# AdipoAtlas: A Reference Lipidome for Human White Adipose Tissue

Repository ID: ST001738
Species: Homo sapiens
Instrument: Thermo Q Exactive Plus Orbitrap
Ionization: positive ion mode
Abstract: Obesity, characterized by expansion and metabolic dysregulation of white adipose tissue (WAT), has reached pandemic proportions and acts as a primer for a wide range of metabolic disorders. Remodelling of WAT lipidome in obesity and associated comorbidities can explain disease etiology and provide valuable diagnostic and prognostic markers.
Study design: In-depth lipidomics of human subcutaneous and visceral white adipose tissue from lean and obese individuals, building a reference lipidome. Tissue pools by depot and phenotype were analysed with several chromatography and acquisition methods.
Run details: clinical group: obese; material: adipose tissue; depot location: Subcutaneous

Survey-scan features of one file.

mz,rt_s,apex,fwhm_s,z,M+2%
157.975,4,1.7e7,3,1,44
158.972,5,4.4e6,26,-,-
157.975,8,2.0e7,6,1,38
157.975,11,2.0e7,8,1,1
158.012,11,5.9e6,14,-,-
199.999,14,5.3e6,26,1,12
181.028,14,4.0e6,8,-,-
199.001,18,3.7e7,32,-,-
200.996,19,1.5e7,24,-,-
198.185,24,5.6e6,27,-,-
199.039,25,3.2e6,23,-,-
157.975,26,1.6e7,7,-,-
229.010,29,4.8e6,6,1,9
415.357,35,7.0e6,10,1,-
446.399,35,3.0e8,7,1,5
429.373,35,2.4e8,8,1,4
530.457,35,8.9e6,8,1,-
431.352,35,8.1e6,7,1,-
427.357,35,8.0e6,9,1,16
444.384,35,7.7e6,6,1,19
432.383,35,5.9e6,4,1,-
440.353,35,4.9e6,4,1,-
428.389,35,3.6e6,5,1,-
419.352,36,7.8e6,4,1,-
234.185,37,2.2e7,10,1,-
420.332,37,1.4e7,9,1,-
462.394,37,8.6e6,9,1,-
401.342,37,6.7e6,8,1,-
568.428,37,3.8e6,8,1,-
430.243,37,3.6e6,10,-,-
299.121,37,3.2e6,9,-,-
382.368,37,9.8e7,8,1,-
663.454,37,3.2e7,9,1,11
444.405,37,3.1e7,10,-,-
484.473,37,2.4e7,8,1,6
267.172,37,2.3e7,8,-,-
610.541,37,2.3e7,9,-,-
280.163,37,1.9e7,8,1,-
482.457,37,1.8e7,9,-,-
556.530,37,1.2e7,8,-,-
680.480,37,1.2e7,8,1,-
445.368,37,1.1e7,9,1,-
391.284,37,9.3e6,8,-,-
464.446,37,8.7e6,8,1,-
403.233,37,5.7e6,8,1,-
860.604,37,5.7e6,8,1,-
181.029,37,5.6e6,6,-,-
550.520,37,5.5e6,9,1,-
639.576,37,5.5e6,8,1,-
460.269,37,5.0e6,9,1,-
648.629,37,4.9e6,8,1,-
206.089,37,4.5e6,8,-,-
289.274,37,4.5e6,8,-,-
440.410,37,4.5e6,9,1,-
399.251,37,4.4e6,8,-,-
433.331,37,4.3e6,8,-,-
452.322,37,4.0e6,9,-,-
606.619,37,3.7e6,8,-,-
634.541,37,3.7e6,9,1,-
646.613,37,3.3e6,9,-,-
578.587,37,3.2e6,8,1,-
632.634,37,3.2e6,7,-,-
447.384,37,3.1e6,7,-,-
844.739,37,3.0e6,7,-,-
428.410,38,3.7e7,9,1,-
568.530,38,6.8e6,9,-,-
150.027,38,4.8e6,6,-,-
221.117,38,3.9e6,8,-,-
213.102,38,3.5e6,8,-,-
642.585,38,3.0e6,9,-,-
350.290,38,7.6e6,8,1,-
608.525,38,4.7e6,9,-,-
279.159,39,1.1e8,8,-,-
636.556,39,1.1e7,8,1,-
445.408,39,9.0e6,10,-,-
584.525,39,8.9e6,8,1,-
339.289,39,4.0e6,6,-,-
794.724,39,3.7e6,7,1,-
284.295,39,3.7e6,9,-,-
354.300,39,3.1e6,7,-,-
338.342,39,1.0e8,8,1,3
876.802,39,5.4e7,6,1,19
874.786,39,4.7e7,6,1,-
205.086,39,3.4e7,8,-,-
848.771,39,3.0e7,6,1,-
612.557,39,2.1e7,8,1,-
902.818,39,2.1e7,6,1,24
900.802,39,1.7e7,6,1,-
850.787,39,1.6e7,5,1,20
872.770,39,1.5e7,6,1,-
638.572,39,1.3e7,9,-,-
846.755,39,1.3e7,6,1,-
822.755,39,1.3e7,6,1,13
820.739,39,1.1e7,6,1,-
385.347,39,1.0e7,7,1,-
165.048,39,1.0e7,7,1,-
611.544,39,1.0e7,8,-,-
538.520,39,8.5e6,8,1,-
577.519,39,8.2e6,8,1,-
898.786,39,7.8e6,6,1,-
